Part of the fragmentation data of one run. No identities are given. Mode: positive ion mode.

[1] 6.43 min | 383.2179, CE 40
365.265 (100), 214.785 (67), 119.049 (46), 105.070 (41), 81.070 (35), 72.081 (35), 365.314 (33), 109.065 (32), 295.225 (31), 93.070 (31), 214.821 (30)

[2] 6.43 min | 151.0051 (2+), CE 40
104.964 (100), 122.974 (25), 118.979 (22), 88.969 (22), 136.990 (21), 102.948 (17), 86.956 (16), 90.948 (16), 84.960 (14), 86.965 (12), 86.954 (11), 72.938 (11), 56.943 (10), 119.019 (8), 74.953 (7), 214.690 (5), 95.086 (5), 109.101 (5), 95.050 (5), 81.070 (5), 123.117 (4), 123.043 (4), 91.024 (4), 105.070 (3), 123.080 (3), 109.065 (3), 107.086 (3), 120.958 (3)

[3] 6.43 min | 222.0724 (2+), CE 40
225.043 (100), 58.066 (71), 214.430 (29), 214.404 (21), 59.069 (20), 227.022 (13), 121.065 (11), 90.977 (9), 209.012 (7), 300.944 (7), 300.984 (7), 149.024 (5), 59.063 (5), 84.960 (5), 74.061 (5), 93.070 (4), 162.091 (4), 368.919 (4), 149.079 (4), 124.628 (4), 87.045 (4), 321.714 (4), 62.408 (4), 111.835 (4), 204.144 (4), 161.081 (3), 59.072 (3), 61.552 (3)

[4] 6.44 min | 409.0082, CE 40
289.105 (100), 300.978 (91)

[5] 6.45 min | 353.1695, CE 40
353.172 (100), 214.057 (25), 214.031 (13), 335.159 (7), 300.946 (6), 335.219 (5), 90.977 (5)

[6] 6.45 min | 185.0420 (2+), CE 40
185.042 (100), 88.953 (57), 157.101 (29), 143.085 (22), 142.077 (21), 153.054 (21), 93.070 (21), 121.065 (20), 300.965 (20), 129.070 (15), 125.060 (15), 69.070 (15), 167.086 (14), 109.101 (11), 98.975 (9), 107.085 (9), 57.071 (9), 167.143 (9), 170.072 (8), 149.132 (8), 157.065 (8), 83.086 (8), 167.070 (8), 111.080 (7), 97.065 (7), 62.462 (7), 56.965 (6), 57.034 (6)

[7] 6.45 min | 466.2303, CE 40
398.241 (100), 434.348 (18), 215.934 (14), 80.050 (12), 409.159 (10), 433.342 (7), 64.978 (6), 215.908 (5), 300.954 (4), 399.245 (4), 105.070 (3), 434.249 (2)

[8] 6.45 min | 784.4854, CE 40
461.203 (100), 784.479 (50), 124.938 (42), 184.073 (33), 214.265 (21), 398.244 (11), 86.097 (10), 142.948 (10), 146.982 (9), 125.000 (7), 462.204 (5), 300.941 (5), 300.981 (4), 461.129 (4), 601.511 (3), 198.974 (3), 479.213 (3), 77.997 (3), 176.993 (3), 289.932 (3), 351.161 (3), 725.499 (2), 517.952 (2), 186.078 (2), 115.023 (2), 124.864 (2)

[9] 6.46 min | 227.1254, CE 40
90.977 (100), 227.126 (32), 158.964 (19), 84.961 (2)

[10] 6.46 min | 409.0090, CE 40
300.978 (100)

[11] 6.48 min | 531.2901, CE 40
147.003 (100), 103.013 (62), 347.255 (37), 59.030 (36), 64.978 (26), 59.026 (26), 207.024 (25), 145.023 (23), 259.163 (19), 300.970 (19), 369.233 (18), 503.258 (15), 449.283 (13), 62.982 (12), 499.298 (11), 387.248 (9), 59.033 (9), 221.150 (8), 471.266 (7), 58.961 (6), 189.014 (6)

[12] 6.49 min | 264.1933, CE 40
264.193 (100), 218.051 (2)

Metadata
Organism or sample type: Triticum aestivum
Acquired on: Thermo Q Exactive HF-X Orbitrap
Sample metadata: strain: Zhengmai 7698; method: positive polarity, C18; material: grain; extract: 80% methanol; sample source: wheat grains; chromatography: Reversed phase; Thermo Hypersil GOLD C18 (100 x 2.1mm, 1.9um)
Data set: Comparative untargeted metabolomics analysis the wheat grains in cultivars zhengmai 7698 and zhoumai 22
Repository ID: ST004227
